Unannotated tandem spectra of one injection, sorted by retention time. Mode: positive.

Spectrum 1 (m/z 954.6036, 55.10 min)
272.2782   18
283.1974   10
292.3064   8
372.0439   8
394.3505   9
400.3054   11
450.3517   16
577.4457   11
711.4047   7
720.6135   10
734.6958   6
760.5696   100
761.4890   19
784.4342   14
785.6075   10
792.8433   23
808.7565   8
822.5868   6
831.0485   18
856.8611   10
862.9623   14
936.8988   23

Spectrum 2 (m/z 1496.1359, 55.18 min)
734.6034   59
735.5794   89
736.5582   50
748.5739   7
749.6327   16
750.6311   8
760.5929   49
761.5972   100
762.5811   55
763.2245   3
774.6532   9
775.6340   14
776.6984   11
917.6345   3
918.8004   4
919.7607   3
943.6224   3
944.6484   4
945.6659   5
1437.0234   9

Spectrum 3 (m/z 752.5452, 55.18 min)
184.0720   2
266.3136   4
267.3146   3
361.3454   4
362.2807   8
363.3573   7
364.2256   86
365.2284   100
366.2207   56
387.2800   23
388.2471   44
389.2662   41
390.3008   20
391.2534   27
392.3495   12
610.6545   2
611.5791   15
734.5066   51
735.1794   3

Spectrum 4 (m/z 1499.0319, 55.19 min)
706.5541   19
734.6492   75
735.4741   13
736.6655   19
737.4785   30
738.8685   20
739.8953   14
740.5787   20
749.1016   11
760.6288   18
761.7174   27
762.5849   22
763.4413   21
764.7432   38
766.0588   34
766.7133   100
777.7145   16
778.6271   14
943.4845   11
972.6505   20
1416.9698   11
1441.0471   15

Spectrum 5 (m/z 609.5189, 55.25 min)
149.1198   3
161.0260   3
185.0664   3
189.1411   2
213.1676   4
225.0705   3
261.2215   6
269.1496   4
277.3015   6
279.2166   100
281.2059   3
285.1548   4
287.2931   4
295.2665   2
305.2443   15
311.1415   6
329.3031   4
355.0134   13
371.0472   3
395.4129   2
535.5667   3
591.5287   27

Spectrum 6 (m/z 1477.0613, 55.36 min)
393.3865   17
484.3943   21
516.6012   15
585.7302   10
690.5288   13
716.6790   19
717.6379   51
726.3605   18
727.1045   10
734.6652   26
743.7269   39
757.7810   9
760.7220   62
761.4756   100
890.8137   16
949.6415   10
974.9402   16
1417.9880   5
1420.8351   8

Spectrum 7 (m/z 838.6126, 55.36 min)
183.9721   100
184.9829   34
185.9876   18
261.9837   4
653.6493   15
820.5358   3

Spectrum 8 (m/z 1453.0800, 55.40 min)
522.3649   8
691.6948   5
692.6354   100
693.5613   93
708.1758   9
718.8159   19
719.6429   10
735.5850   13
748.4528   6
760.6799   97
761.6273   91
762.6035   20
774.6349   11
775.5654   24
776.7273   5
804.9636   9
846.7522   6
885.9779   5
943.6084   11
1039.8339   4
1362.5889   4
1394.0188   12

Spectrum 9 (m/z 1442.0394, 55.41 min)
679.4132   10
692.8671   21
706.4883   49
707.6481   100
708.5952   14
720.7574   18
721.7437   10
722.7928   19
734.5387   53
735.7056   96
736.6958   39
749.8101   34
750.6110   20
760.8159   8
762.6602   12
764.6974   8
833.5051   14
834.7229   11
858.7148   9
890.8278   8
1258.9803   14
1383.0652   31

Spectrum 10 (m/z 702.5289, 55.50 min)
337.2126   16
338.2170   30
339.2090   19
364.2237   67
365.1978   100
366.1947   61
388.2015   3
389.2546   7
390.2921   4
561.4814   44
684.4945   30

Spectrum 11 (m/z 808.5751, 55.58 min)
184.0287   95
625.5375   18
667.6613   5
748.8416   8
749.5260   100
750.5107   23
790.6318   6

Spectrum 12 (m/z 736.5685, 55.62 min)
124.9988   3
184.0717   100
185.0752   26
186.0759   11

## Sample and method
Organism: Mus musculus
Method: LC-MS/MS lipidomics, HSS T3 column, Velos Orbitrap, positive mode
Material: lung
Strain: C57BL/6J
Data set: Lipidomics reveals dramatic lipid compositional changes in the maturing postnatal lung
MassIVE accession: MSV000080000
